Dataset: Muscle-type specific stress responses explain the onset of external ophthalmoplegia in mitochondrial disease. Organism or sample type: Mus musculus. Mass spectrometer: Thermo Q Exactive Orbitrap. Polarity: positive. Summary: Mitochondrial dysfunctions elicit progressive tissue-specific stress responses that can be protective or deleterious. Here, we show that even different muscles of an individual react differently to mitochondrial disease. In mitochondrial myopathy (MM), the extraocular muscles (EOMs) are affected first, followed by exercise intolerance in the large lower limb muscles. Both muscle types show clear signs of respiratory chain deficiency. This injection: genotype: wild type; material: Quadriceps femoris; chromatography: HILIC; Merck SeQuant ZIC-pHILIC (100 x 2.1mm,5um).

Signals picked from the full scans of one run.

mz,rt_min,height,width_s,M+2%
104.102,13.57,4.2e5,7,-
176.962,13.57,3.0e5,48,-
144.982,13.57,3.0e5,37,-
218.984,13.57,2.6e5,81,-
131.082,13.57,2.4e5,24,-
193.134,13.57,2.3e5,31,-
140.118,13.57,2.1e5,25,-
196.170,13.57,2.1e5,19,-
184.181,13.57,1.6e5,12,-
139.988,13.57,1.4e5,9,-
124.041,13.57,1.4e5,27,-
104.103,13.59,1.3e6,13,-
414.884,13.59,2.0e5,63,-
104.098,13.59,1.7e5,8,-
58.065,13.61,1.5e6,8,-
214.647,13.61,6.3e5,7,-
209.154,13.61,2.6e5,34,-
212.106,13.61,2.0e5,18,-
212.212,13.61,1.9e5,16,-
173.081,13.61,1.4e5,8,-
105.104,13.63,8.0e5,5,-
58.065,13.67,2.1e6,6,-
88.076,13.67,6.8e5,25,-
104.136,13.67,6.3e5,7,-
86.060,13.67,2.7e5,51,-
157.097,13.69,2.2e6,19,-
104.103,13.69,2.0e6,12,-
104.079,13.69,7.4e5,16,-
104.113,13.69,6.9e5,6,-
104.100,13.69,4.5e5,9,-
130.086,13.69,2.5e5,19,-
115.070,13.69,2.4e5,28,-
113.107,13.69,2.3e5,59,-
83.060,13.71,2.6e6,20,-
60.081,13.71,1.9e6,11,-
106.111,13.71,7.3e5,16,-
82.053,13.71,6.9e5,47,-
104.077,13.71,5.5e5,8,-
74.060,13.71,4.9e5,66,-
59.073,13.71,4.6e5,16,-
104.220,13.71,2.6e5,18,-
111.092,13.71,1.7e5,79,-
104.135,13.72,9.0e5,14,-
104.114,13.72,4.4e5,8,-
233.150,13.72,2.4e5,14,-
104.080,13.74,3.3e5,6,-
104.023,13.74,1.4e5,15,-
357.934,13.76,2.1e5,47,-
104.111,13.78,1.7e6,15,-
104.118,13.78,2.2e5,19,-
86.096,13.78,2.2e5,39,-
123.055,13.80,1.1e6,58,-
104.112,13.80,7.3e5,24,-
136.022,13.80,4.6e5,159,-
347.229,13.82,1.6e6,19,-
58.065,13.82,1.4e6,7,-
61.040,13.82,1.1e6,35,-
90.055,13.82,9.0e5,64,-
401.239,13.82,1.8e5,16,-
369.250,13.84,3.1e5,16,-
357.226,13.86,2.0e5,19,-
191.139,13.88,5.1e5,12,-
185.128,13.88,3.1e5,9,-
228.171,13.90,1.4e6,14,-
340.223,13.90,6.7e5,16,-
229.155,13.90,6.5e5,14,-
183.149,13.90,5.0e5,13,-
177.087,13.90,3.9e5,15,-
136.022,13.90,3.7e5,63,-
204.134,13.90,2.4e5,11,-
147.113,13.90,1.9e5,19,-
187.108,13.90,1.4e5,14,-
196.080,13.90,1.4e5,11,-
357.259,13.94,2.7e5,8,-
265.112,13.94,1.9e5,25,-
116.071,13.96,1.6e6,15,-
218.150,13.96,9.9e5,12,-
83.060,13.98,2.4e6,7,-
104.071,13.98,1.8e6,21,-
59.061,13.98,1.8e6,13,-
61.040,13.98,1.2e6,13,-
115.087,13.98,7.0e5,18,9
70.065,13.98,3.9e5,13,-
100.076,13.98,3.5e5,96,-
222.170,14.04,1.6e5,20,-
114.066,14.06,2.4e6,7,-
83.060,14.06,1.6e6,11,-
90.055,14.14,6.1e5,45,-
203.007,14.16,6.3e5,54,-
231.969,14.16,1.6e5,19,-
114.066,14.18,2.4e6,8,-
83.060,14.18,1.8e6,8,-
59.061,14.18,1.6e6,11,-
76.076,14.18,4.4e5,17,-
180.105,14.18,1.8e5,10,-
212.104,14.20,1.4e5,23,-
104.071,14.28,1.4e6,7,-
212.106,14.28,1.3e5,51,-
134.118,14.32,1.6e5,24,-
161.129,14.38,1.3e6,13,-
189.135,14.38,7.1e5,16,-
300.984,14.38,2.0e5,105,-
244.141,14.40,1.9e5,13,-
104.107,14.44,7.9e5,8,-
104.071,14.50,1.4e6,14,-
83.060,14.56,1.6e6,13,-
104.071,14.66,1.4e6,13,-
246.156,14.66,2.8e5,17,-
193.132,14.68,1.1e6,6,-
83.060,14.74,1.7e6,12,-
95.060,14.89,2.9e5,20,-
164.128,14.93,1.4e6,20,-
84.081,14.93,5.9e5,5,-
290.171,14.93,2.0e5,13,-
212.107,14.93,1.3e5,5,-
83.060,14.95,2.1e6,4,-
247.179,14.95,5.5e5,11,-
257.153,14.95,4.6e5,392,-
229.155,14.95,4.4e5,11,-
58.065,14.95,3.3e5,8,-
267.059,14.95,2.2e5,22,-
133.105,14.95,1.9e5,24,-
194.139,14.95,1.6e5,11,-
104.071,14.97,1.8e6,7,-
123.055,14.97,1.2e6,52,-
61.040,14.97,1.1e6,55,-
123.594,14.97,1.0e6,9,-
90.055,14.97,7.6e5,15,-
95.060,14.97,5.5e5,26,-
139.123,14.97,4.6e5,113,-
72.081,14.97,4.3e5,128,-
116.107,14.97,2.1e5,32,-
59.061,14.99,1.8e6,13,-
147.106,15.01,1.4e5,6,-
83.060,15.03,1.9e6,12,-
61.040,15.03,9.8e5,5,-
113.090,15.03,6.2e5,31,-
192.106,15.03,2.1e5,15,-
113.084,15.03,1.3e5,31,-
84.081,15.05,1.4e6,9,-
148.110,15.05,2.2e5,15,-
315.188,15.05,2.1e5,14,-
56.050,15.05,1.6e5,5,-
413.165,15.05,1.3e5,15,-
59.061,15.07,1.8e6,8,-
358.201,15.07,1.2e6,13,4
293.218,15.07,8.0e5,12,-
191.103,15.09,2.4e6,15,-
129.102,15.09,6.2e5,14,-
203.223,15.09,5.5e5,14,-
347.229,15.09,2.0e5,19,-
212.106,15.09,1.9e5,32,-
300.689,15.11,6.2e5,19,-
147.108,15.11,2.3e5,11,-
128.071,15.11,1.9e5,19,-
210.109,15.13,1.5e5,20,-
252.163,15.13,1.3e5,11,-
61.040,15.15,1.1e6,8,-
74.060,15.15,4.7e5,222,-
169.095,15.15,2.6e5,22,-
60.056,15.15,2.3e5,44,-
56.050,15.15,1.6e5,75,-
212.085,15.19,1.8e5,47,-
83.060,15.21,1.7e6,36,-
104.071,15.33,1.9e6,28,-
59.061,15.33,1.7e6,18,-
123.055,15.33,1.1e6,13,-
76.076,15.33,1.4e5,23,-
176.962,15.49,1.5e5,28,-
300.984,15.51,1.6e5,23,-
70.065,15.57,3.0e5,12,-
104.071,15.59,1.4e6,6,-
59.061,15.61,1.6e6,18,-
61.040,15.61,1.1e6,38,-
219.109,15.65,2.4e6,12,-
158.093,15.65,1.7e6,17,-
176.116,15.65,1.3e6,17,2
130.098,15.65,4.5e5,15,-
70.065,15.65,3.7e5,17,-
164.067,15.65,3.6e5,426,-
197.101,15.65,3.5e5,13,-
238.115,15.65,2.9e5,14,-
203.223,15.65,2.5e5,9,-
198.185,15.65,2.1e5,19,-
228.232,15.65,1.8e5,20,-
196.170,15.65,1.5e5,40,-
212.087,15.65,1.5e5,4,-
173.081,15.65,1.3e5,28,-
127.098,15.65,1.3e5,9,-
349.231,15.68,2.2e5,12,-
175.129,15.68,1.7e5,17,-
386.207,15.70,5.7e5,13,-
175.125,15.76,4.7e5,14,-
104.071,15.82,1.2e6,25,-
124.041,15.82,1.5e5,13,-
123.055,16.00,8.0e5,5,-
114.066,16.14,2.6e6,29,-
123.055,16.14,1.0e6,19,-
137.046,16.14,3.7e5,11,-
136.022,16.32,3.2e5,17,-
